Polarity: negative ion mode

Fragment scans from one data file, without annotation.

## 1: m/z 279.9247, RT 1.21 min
LARGE (over 30%):
59.0110 262.2220

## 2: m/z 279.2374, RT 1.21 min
LARGE (over 30%):
59.0121 261.2165

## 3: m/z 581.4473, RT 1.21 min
LARGE (over 30%):
279.2287 301.2116 581.4551
SMALL (up to 10%):
257.2228 277.2161 278.2144 281.2415

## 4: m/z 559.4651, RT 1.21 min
LARGE (over 30%):
279.2334
SMALL (up to 10%):
277.2161

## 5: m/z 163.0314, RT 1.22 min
LARGE (over 30%):
131.0605
MEDIUM (10 to 30%):
57.9745 163.0319
SMALL (up to 10%):
148.0102

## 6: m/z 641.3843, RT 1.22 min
LARGE (over 30%):
614.3796
MEDIUM (10 to 30%):
279.2318 281.2446

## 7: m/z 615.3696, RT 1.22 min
LARGE (over 30%):
588.3646
MEDIUM (10 to 30%):
255.2321
SMALL (up to 10%):
391.2241

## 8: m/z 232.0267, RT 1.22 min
LARGE (over 30%):
58.9937 82.0283 84.0418 102.9818 116.0129 128.0137
MEDIUM (10 to 30%):
57.0329 68.0488 74.9890
SMALL (up to 10%):
41.0023 58.0279 74.0032 94.0263 126.0167

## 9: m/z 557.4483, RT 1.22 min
LARGE (over 30%):
277.2139 279.2289
SMALL (up to 10%):
278.2146

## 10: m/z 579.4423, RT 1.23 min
LARGE (over 30%):
277.2139 279.2265 301.2143
MEDIUM (10 to 30%):
257.2207
SMALL (up to 10%):
278.2193

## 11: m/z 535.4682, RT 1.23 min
LARGE (over 30%):
279.2355
MEDIUM (10 to 30%):
255.2351
SMALL (up to 10%):
253.2196 281.2483

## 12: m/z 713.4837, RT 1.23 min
LARGE (over 30%):
713.4859
MEDIUM (10 to 30%):
253.2209 255.2342 279.2348
SMALL (up to 10%):
277.2151 281.2452 281.2547 283.2677 433.2401 453.2600 477.2656 553.5137 711.2167

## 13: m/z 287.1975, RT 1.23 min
LARGE (over 30%):
255.2322
MEDIUM (10 to 30%):
254.2178
SMALL (up to 10%):
59.0098 227.2000

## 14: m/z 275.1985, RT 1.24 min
LARGE (over 30%):
59.0110
MEDIUM (10 to 30%):
83.0506 171.0498 177.0223 204.0264 275.1970
SMALL (up to 10%):
61.9867 80.9657 96.9576 114.0508 123.9979 141.0863 163.0265 176.0083 177.1624 203.0177 231.2068 248.0557 257.1825

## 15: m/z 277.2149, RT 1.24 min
LARGE (over 30%):
277.2137
SMALL (up to 10%):
58.0044 59.0121 71.0107 79.9538 83.0480 97.0625 99.0422 113.0565 127.0741 141.0896 182.1285 205.1923 233.2228 259.2045 275.1992

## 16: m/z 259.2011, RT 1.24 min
LARGE (over 30%):
59.0152 65.9973 79.9536
MEDIUM (10 to 30%):
41.9991 61.9909 77.0191 87.0037 93.0086 109.0350 128.0563 134.0354 151.0515 163.0260 169.1353 175.0134 187.1494 232.0196

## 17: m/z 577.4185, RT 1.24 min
LARGE (over 30%):
277.2206

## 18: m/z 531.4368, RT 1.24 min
LARGE (over 30%):
253.2218 277.2206

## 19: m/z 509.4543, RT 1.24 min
LARGE (over 30%):
253.2154 255.2309

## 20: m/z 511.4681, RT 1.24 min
LARGE (over 30%):
255.2350

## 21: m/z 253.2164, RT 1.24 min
LARGE (over 30%):
253.2154

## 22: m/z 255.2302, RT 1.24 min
LARGE (over 30%):
255.2309
SMALL (up to 10%):
237.2188

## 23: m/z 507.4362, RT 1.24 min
LARGE (over 30%):
253.2217

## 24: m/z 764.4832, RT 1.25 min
LARGE (over 30%):
764.4847
MEDIUM (10 to 30%):
277.2139
SMALL (up to 10%):
279.2289

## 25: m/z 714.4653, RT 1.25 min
LARGE (over 30%):
714.4727
MEDIUM (10 to 30%):
253.2137
SMALL (up to 10%):
279.2293 389.2028 478.2498

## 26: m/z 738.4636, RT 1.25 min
LARGE (over 30%):
279.2310
MEDIUM (10 to 30%):
277.2161
SMALL (up to 10%):
281.2462 476.2727

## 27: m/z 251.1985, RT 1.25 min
LARGE (over 30%):
79.9539 180.0255 251.1990
MEDIUM (10 to 30%):
59.0110 138.0152
SMALL (up to 10%):
41.0005 61.9878 83.0493 87.0026 120.0430 140.0069 144.0414 153.0137 164.9994 178.0300 179.0179 179.0348 233.1844

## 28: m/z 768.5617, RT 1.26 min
LARGE (over 30%):
277.2139 279.2289 281.2464
MEDIUM (10 to 30%):
280.2308 283.2617 766.5032

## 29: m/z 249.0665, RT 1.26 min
LARGE (over 30%):
178.0300
MEDIUM (10 to 30%):
136.0182 163.0069 177.0205
SMALL (up to 10%):
58.0269 120.0399 138.0103 151.0192 163.0015

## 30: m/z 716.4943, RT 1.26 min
LARGE (over 30%):
255.2309 281.2464
SMALL (up to 10%):
253.2176 256.2339 279.2265 280.2332 452.2780

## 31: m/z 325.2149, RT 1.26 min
LARGE (over 30%):
162.0265 183.0118 255.2372 279.2354
MEDIUM (10 to 30%):
120.0583 163.0335 307.2040
SMALL (up to 10%):
43.0202 44.9988 45.9934 121.0658 145.1057 161.1010 171.1212 184.0001 187.1498 227.2005 279.2213 291.1789

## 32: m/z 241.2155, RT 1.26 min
LARGE (over 30%):
241.2137
MEDIUM (10 to 30%):
79.9551 184.0003
SMALL (up to 10%):
61.9856 171.9795 176.9869 180.0368 207.0234 208.0360 223.1985

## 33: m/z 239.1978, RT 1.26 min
LARGE (over 30%):
223.0267 239.1959
MEDIUM (10 to 30%):
74.9866
SMALL (up to 10%):
80.9607 93.0441 96.9576 109.0647 149.0105

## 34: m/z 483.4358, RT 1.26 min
LARGE (over 30%):
227.2047 255.2349

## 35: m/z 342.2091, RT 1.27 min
LARGE (over 30%):
61.9852 70.0290 84.0440 199.1666
SMALL (up to 10%):
57.0347 59.0128 224.1685 227.1783 280.2266 281.2469 282.2430

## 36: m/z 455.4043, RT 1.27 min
LARGE (over 30%):
227.1989

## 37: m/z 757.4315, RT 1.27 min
LARGE (over 30%):
277.2136 279.2285 739.4882
MEDIUM (10 to 30%):
281.2507 283.2614
SMALL (up to 10%):
138.9743 255.2262 280.2305 301.2115 417.2355 477.2589 504.2531 517.3073 697.5338 714.5143

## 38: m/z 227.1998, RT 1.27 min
LARGE (over 30%):
227.1989
SMALL (up to 10%):
209.1871

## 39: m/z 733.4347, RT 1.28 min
LARGE (over 30%):
277.2172
MEDIUM (10 to 30%):
253.2184 255.2361 267.2336 279.2298 281.2496 715.4952
SMALL (up to 10%):
152.9947 269.2465 278.2179 280.2388 301.2153 415.2229 473.2338 504.2722

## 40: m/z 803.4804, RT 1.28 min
LARGE (over 30%):
740.5148 742.5320 743.5302
MEDIUM (10 to 30%):
279.2308 729.5183
SMALL (up to 10%):
277.2136 728.5107
